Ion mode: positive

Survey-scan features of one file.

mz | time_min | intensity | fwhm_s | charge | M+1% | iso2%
383.265 | 16.30 | 1.5e1 | 4 | - | - | -
252.872 | 16.30 | 1.1e1 | 8 | - | - | -
676.672 | 16.30 | 4.2e1 | 5 | - | - | -
649.637 | 16.30 | 4.1e1 | 3 | - | - | -
139.984 | 16.30 | 3.8e1 | 8 | - | - | -
313.233 | 16.30 | 2.2e1 | 3 | - | - | -
642.583 | 16.31 | 4.3e1 | 4 | - | - | -
565.547 | 16.31 | 4.3e1 | 7 | - | - | -
690.686 | 16.31 | 4.2e1 | 7 | - | - | -
577.539 | 16.31 | 4.1e1 | 4 | - | - | -
338.339 | 16.31 | 3.4e1 | 5 | - | - | -
531.391 | 16.31 | 2.1e1 | 5 | - | - | -
111.515 | 16.31 | 1.8e1 | 6 | - | - | -
729.697 | 16.31 | 1.7e1 | 6 | - | - | -
603.557 | 16.32 | 3.5e1 | 6 | - | - | -
506.458 | 16.32 | 2.8e1 | 3 | - | - | -
498.892 | 16.32 | 2.7e1 | 5 | - | - | -
547.489 | 16.32 | 2.7e1 | 13 | - | - | -
336.316 | 16.32 | 2.4e1 | 5 | - | - | -
673.634 | 16.32 | 2.3e1 | 12 | - | - | -
693.699 | 16.32 | 2.1e1 | 6 | - | - | -
607.587 | 16.33 | 5.0e1 | 5 | - | - | -
628.578 | 16.33 | 4.4e1 | 5 | - | - | -
665.676 | 16.33 | 2.6e1 | 5 | - | - | -
140.997 | 16.33 | 1.9e1 | 2 | - | - | -
499.503 | 16.33 | 1.5e1 | 4 | - | - | -
326.881 | 16.33 | 1.2e1 | 5 | - | - | -
617.575 | 16.34 | 3.8e1 | 20 | - | - | -
514.521 | 16.34 | 2.5e1 | 5 | - | - | -
500.514 | 16.34 | 2.2e1 | 6 | - | - | -
383.303 | 16.34 | 2.0e1 | 4 | - | - | -
630.590 | 16.35 | 6.4e1 | 16 | - | - | -
526.525 | 16.35 | 5.7e1 | 12 | - | - | -
639.632 | 16.35 | 3.2e1 | 4 | - | - | -
698.660 | 16.35 | 2.3e1 | 5 | - | - | -
474.308 | 16.35 | 1.6e1 | 4 | - | - | -
707.521 | 16.35 | 1.3e1 | 5 | - | - | -
621.613 | 16.35 | 5.2e1 | 3 | - | - | -
541.553 | 16.35 | 3.2e1 | 8 | - | - | -
677.670 | 16.35 | 2.3e1 | 4 | - | - | -
699.633 | 16.35 | 1.7e1 | 4 | - | - | -
406.322 | 16.36 | 6.8e1 | 4 | - | - | -
522.486 | 16.36 | 5.7e1 | 3 | - | - | -
512.511 | 16.36 | 5.0e1 | 24 | - | - | -
614.553 | 16.36 | 4.9e1 | 14 | - | - | -
184.983 | 16.36 | 4.5e1 | 5 | - | - | -
530.461 | 16.36 | 3.3e1 | 5 | - | - | -
523.495 | 16.36 | 3.2e1 | 10 | - | - | -
136.018 | 16.36 | 1.8e1 | 6 | - | - | -
113.015 | 16.36 | 1.1e1 | 8 | - | - | -
938.738 | 16.36 | 1.1e1 | 4 | - | - | -
636.618 | 16.37 | 6.6e1 | 5 | - | - | -
553.541 | 16.37 | 4.7e1 | 10 | - | - | -
591.551 | 16.37 | 4.5e1 | 5 | - | - | -
704.681 | 16.37 | 3.5e1 | 9 | - | - | -
633.616 | 16.37 | 3.5e1 | 5 | - | - | -
558.485 | 16.37 | 3.3e1 | 8 | - | - | -
700.668 | 16.37 | 3.2e1 | 10 | - | - | -
611.619 | 16.37 | 2.9e1 | 5 | - | - | -
665.658 | 16.37 | 2.5e1 | 6 | - | - | -
557.464 | 16.37 | 2.3e1 | 5 | - | - | -
706.714 | 16.37 | 2.3e1 | 5 | - | - | -
616.570 | 16.38 | 6.8e1 | 9 | - | - | -
672.624 | 16.38 | 4.9e1 | 10 | - | - | -
494.452 | 16.38 | 3.3e1 | 4 | - | - | -
527.532 | 16.38 | 2.9e1 | 6 | - | - | -
613.522 | 16.38 | 1.6e1 | 5 | - | - | -
488.387 | 16.38 | 1.3e1 | 6 | - | - | -
662.654 | 16.39 | 6.0e1 | 18 | - | - | -
649.634 | 16.39 | 4.3e1 | 13 | - | - | -
532.477 | 16.39 | 3.0e1 | 5 | - | - | -
103.954 | 16.39 | 2.9e1 | 7 | - | - | -
714.681 | 16.39 | 2.2e1 | 5 | - | - | -
112.084 | 16.39 | 1.2e1 | 7 | - | - | -
515.536 | 16.39 | 1.1e1 | 3 | - | - | -
644.598 | 16.40 | 6.6e1 | 32 | - | - | -
678.675 | 16.40 | 5.2e1 | 20 | - | - | -
652.657 | 16.40 | 5.2e1 | 4 | - | - | -
623.622 | 16.40 | 5.1e1 | 12 | - | - | -
619.583 | 16.40 | 4.7e1 | 5 | - | - | -
542.548 | 16.40 | 2.7e1 | 3 | - | - | -
660.632 | 16.41 | 6.5e1 | 25 | - | - | -
607.596 | 16.41 | 4.7e1 | 3 | - | - | -
645.615 | 16.41 | 3.8e1 | 2 | - | - | -
573.512 | 16.41 | 2.3e1 | 3 | - | - | -
141.953 | 16.41 | 1.5e1 | 12 | - | - | -
627.648 | 16.41 | 1.1e1 | 4 | - | - | -
688.673 | 16.41 | 4.1e1 | 11 | - | - | -
443.342 | 16.41 | 2.3e1 | 6 | - | - | -
667.689 | 16.41 | 2.2e1 | 5 | - | - | -
186.142 | 16.41 | 2.1e1 | 6 | - | - | -
421.325 | 16.41 | 1.7e1 | 6 | - | - | -
648.641 | 16.42 | 6.7e1 | 6 | - | - | -
561.501 | 16.42 | 3.5e1 | 10 | - | - | -
675.654 | 16.42 | 2.9e1 | 4 | - | - | -
716.683 | 16.42 | 2.7e1 | 4 | - | - | -
170.093 | 16.42 | 1.6e1 | 4 | - | - | -
186.980 | 16.42 | 1.6e1 | 9 | - | - | -
483.465 | 16.42 | 1.3e1 | 4 | - | - | -
624.625 | 16.43 | 6.1e1 | 8 | - | - | -
